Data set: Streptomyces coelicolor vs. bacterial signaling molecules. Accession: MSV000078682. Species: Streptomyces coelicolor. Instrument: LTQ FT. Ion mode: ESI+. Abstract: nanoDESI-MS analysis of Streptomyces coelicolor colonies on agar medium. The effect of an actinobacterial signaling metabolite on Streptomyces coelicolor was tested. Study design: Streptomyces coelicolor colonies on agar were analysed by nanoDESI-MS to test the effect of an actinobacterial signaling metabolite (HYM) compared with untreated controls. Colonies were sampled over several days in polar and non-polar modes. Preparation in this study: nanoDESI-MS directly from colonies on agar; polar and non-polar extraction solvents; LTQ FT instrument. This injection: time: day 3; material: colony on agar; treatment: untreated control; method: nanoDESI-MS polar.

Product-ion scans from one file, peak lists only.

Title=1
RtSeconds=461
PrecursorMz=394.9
MZ,rel. int.
120.0,4
161.0,7
175.0,6
232.1,5
238.0,28
239.0,19
240.1,4
252.1,20
253.1,12
362.2,8
377.3,11
378.3,7
379.2,100
380.2,24

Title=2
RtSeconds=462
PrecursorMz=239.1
MZ,rel. int.
91.8,64
93.0,8
119.0,13
144.9,11
145.9,5
147.1,5
160.9,8
171.0,33
183.0,11
193.0,10
195.0,17
196.1,18
197.0,5
210.0,85
211.1,100
212.1,15
220.0,20
221.0,25
222.0,59
223.0,45
224.0,36
225.0,24

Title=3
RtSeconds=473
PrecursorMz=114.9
MZ,rel. int.
69.9,48
85.9,100
86.9,9
95.9,9
96.9,19

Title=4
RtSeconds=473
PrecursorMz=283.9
MZ,rel. int.
165.9,13
192.0,24
192.7,100
193.7,5
218.9,11
265.0,26
266.0,13
273.8,55
274.6,10

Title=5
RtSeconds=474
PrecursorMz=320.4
MZ,rel. int.
139.9,100
191.0,13
201.0,59
203.0,11
204.0,51
230.1,17
259.0,14
260.0,22
261.0,40
262.0,9
273.1,10
274.1,9
276.1,9
277.0,9
289.1,12
291.0,9
301.1,86
302.1,76
303.0,87
304.1,25
311.0,9
312.0,40

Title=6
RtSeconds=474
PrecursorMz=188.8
MZ,rel. int.
59.9,13
123.9,69
128.9,11
130.0,28
142.9,10
144.0,12
145.9,14
158.0,8
167.5,10
169.9,23
171.0,100
172.0,12
176.3,4

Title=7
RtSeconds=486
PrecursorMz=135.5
MZ,rel. int.
69.9,5
88.8,6
90.9,6
94.6,5
106.8,14
113.9,6
115.1,4
117.0,7
118.9,100
123.0,8
123.9,42
132.8,18

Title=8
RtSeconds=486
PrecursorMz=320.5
MZ,rel. int.
139.9,34
158.9,9
190.9,11
201.0,42
202.1,12
203.1,9
204.1,58
230.0,12
260.1,11
261.1,34
262.0,9
274.1,10
275.1,11
276.1,15
277.1,11
291.1,10
301.1,92
302.1,65
303.1,100
304.1,25
311.5,11
312.1,36

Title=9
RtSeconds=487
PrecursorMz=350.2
MZ,rel. int.
169.9,5
203.0,7
205.1,5
230.0,21
235.1,5
254.1,7
260.0,12
271.9,6
289.0,12
289.9,100
303.2,5
304.1,5
305.1,6
306.1,6
314.0,6
331.1,17
332.0,33
333.1,12

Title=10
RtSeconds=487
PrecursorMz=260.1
MZ,rel. int.
188.0,15
201.0,16
229.9,100

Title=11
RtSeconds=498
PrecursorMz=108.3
MZ,rel. int.
67.9,28
78.9,29
79.8,100
81.1,25
85.3,25
90.9,6
96.0,80
96.6,82
98.7,28
102.2,7
105.5,34

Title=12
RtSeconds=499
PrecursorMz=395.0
MZ,rel. int.
119.9,4
161.0,7
175.0,4
232.1,5
238.1,32
239.1,20
240.0,4
252.1,19
253.1,13
362.2,10
377.2,11
378.2,5
379.3,100
380.2,27

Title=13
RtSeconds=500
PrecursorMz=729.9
MZ,rel. int.
283.1,5
303.2,7
304.2,5
319.2,97
320.2,13
385.2,8
386.2,6
401.2,68
402.3,11
410.3,10
411.2,100
412.2,15
519.4,63
520.3,6
528.4,11
529.4,62
530.3,13
610.4,20
611.3,94
612.3,11
711.3,9
712.4,4

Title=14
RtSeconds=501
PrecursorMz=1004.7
MZ,rel. int.
832.5,33
833.3,20
858.2,31
859.3,30
929.9,49
930.8,40
938.3,18
944.9,31
946.1,17
958.2,18
959.1,36
959.9,23
960.4,20
961.2,22
968.2,27
973.4,20
982.7,32
984.6,39
985.3,69
986.0,49
986.6,100
987.6,56

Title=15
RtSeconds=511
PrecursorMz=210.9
MZ,rel. int.
97.9,6
109.9,79
110.9,4
124.0,4
150.0,5
166.0,5
182.0,10
183.0,13
192.1,100
193.0,22
194.0,5

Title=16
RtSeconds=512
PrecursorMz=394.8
MZ,rel. int.
160.9,9
175.1,10
222.1,4
232.2,5
238.0,32
239.1,24
240.0,6
252.0,26
253.1,19
254.0,5
296.2,6
336.2,5
362.2,10
363.3,4
376.1,6
377.2,18
378.2,20
379.2,100
380.2,29

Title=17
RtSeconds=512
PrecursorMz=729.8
MZ,rel. int.
303.1,6
319.2,100
320.2,18
385.3,7
386.3,10
401.2,61
402.1,13
410.3,11
411.2,93
412.2,17
519.3,77
520.4,13
528.4,10
529.4,57
530.4,15
609.3,5
610.4,24
611.3,87
612.4,21
710.4,5
711.5,10
712.4,5

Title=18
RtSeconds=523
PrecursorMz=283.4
MZ,rel. int.
150.0,16
166.0,6
191.9,100
192.7,47
218.9,4
264.2,9
265.0,12
273.0,37
273.7,21

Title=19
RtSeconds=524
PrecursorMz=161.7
MZ,rel. int.
59.8,100
83.9,17
89.8,28
98.0,5
101.9,30
102.8,86
112.9,5
114.9,28
115.9,9
117.9,14
119.9,6
126.1,6
129.9,55
130.7,7
132.9,41
135.0,11
142.9,68
144.0,84
144.9,10
149.3,6
151.4,19
152.3,12

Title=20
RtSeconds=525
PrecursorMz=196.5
MZ,rel. int.
84.1,13
132.0,4
145.0,23
159.5,13
160.0,20
166.6,6
167.7,20
173.4,36
174.0,5
175.0,6
187.2,100

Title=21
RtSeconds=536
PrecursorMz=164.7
MZ,rel. int.
94.9,10
118.9,18
119.8,26
120.9,39
121.9,21
122.9,17
135.9,7
136.9,11
143.3,18
146.0,74
146.9,100
152.2,36
152.8,8

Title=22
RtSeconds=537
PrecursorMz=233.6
MZ,rel. int.
103.9,9
118.0,8
136.0,5
163.1,5
172.9,14
175.1,10
187.1,15
188.1,7
189.1,10
190.1,7
191.0,7
197.1,6
202.4,6
203.0,6
205.1,100
206.0,6
215.1,53
216.1,25
216.9,12
223.4,8
224.1,7
224.7,5

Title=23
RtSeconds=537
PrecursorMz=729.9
MZ,rel. int.
303.2,4
319.2,100
320.3,15
385.3,7
386.3,6
401.2,60
402.2,11
410.2,7
411.3,80
412.2,15
519.4,62
520.3,13
528.5,9
529.4,50
530.4,12
610.4,17
611.4,78
612.3,19
710.3,5
711.4,12
712.4,5

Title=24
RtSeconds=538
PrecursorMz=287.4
MZ,rel. int.
115.9,14
154.9,7
189.0,11
208.0,7
211.0,12
215.0,6
216.0,4
219.0,6
226.0,13
227.0,21
228.0,5
240.1,7
240.9,100
242.0,8
244.2,4
251.1,7
252.0,6
268.1,53
269.1,93
270.0,21
271.0,9
277.9,7

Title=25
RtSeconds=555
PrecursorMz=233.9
MZ,rel. int.
69.9,6
109.9,41
137.9,11
162.0,55
166.0,100
190.0,19
191.1,4
207.1,60
217.0,21

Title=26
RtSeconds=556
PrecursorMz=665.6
MZ,rel. int.
423.0,13
476.2,15
477.1,13
480.2,15
493.2,21
505.2,11
520.2,19
523.2,100
524.2,26
538.2,19
549.2,12
550.3,29
567.3,20
590.3,30
605.3,90
606.2,26
619.3,48
620.2,16
623.3,12
646.3,14
647.3,93
648.2,28

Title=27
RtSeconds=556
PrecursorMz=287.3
MZ,rel. int.
115.9,22
118.0,9
139.9,7
155.0,7
156.0,6
173.9,5
189.2,13
197.2,5
208.0,8
211.0,10
215.0,8
218.9,6
226.1,13
227.0,24
240.9,68
244.1,5
251.0,9
252.1,5
268.1,53
269.1,100
270.1,22
271.1,13

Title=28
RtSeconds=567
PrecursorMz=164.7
MZ,rel. int.
94.9,14
118.9,15
119.8,23
120.9,34
122.0,18
122.9,17
136.0,6
137.1,9
142.9,19
143.4,24
144.0,6
145.9,100
146.9,70
151.7,18
152.4,33

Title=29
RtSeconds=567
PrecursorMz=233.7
MZ,rel. int.
85.8,6
103.9,13
117.9,13
165.0,5
172.9,15
175.0,13
187.1,19
188.1,8
189.1,8
190.0,9
190.9,7
191.9,5
197.1,8
202.5,8
205.0,100
206.0,9
215.0,73
216.0,34
217.0,17
223.5,13
224.0,9
224.9,7

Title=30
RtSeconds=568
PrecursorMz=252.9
MZ,rel. int.
83.9,36
101.9,12
119.1,20
136.0,11
148.9,23
155.0,5
165.0,12
166.0,4
168.1,8
185.0,100
186.1,8
193.0,23
201.0,40
202.1,5
207.0,8
208.0,46
209.1,8
224.1,12
234.0,24
235.0,60
236.0,7
243.4,13
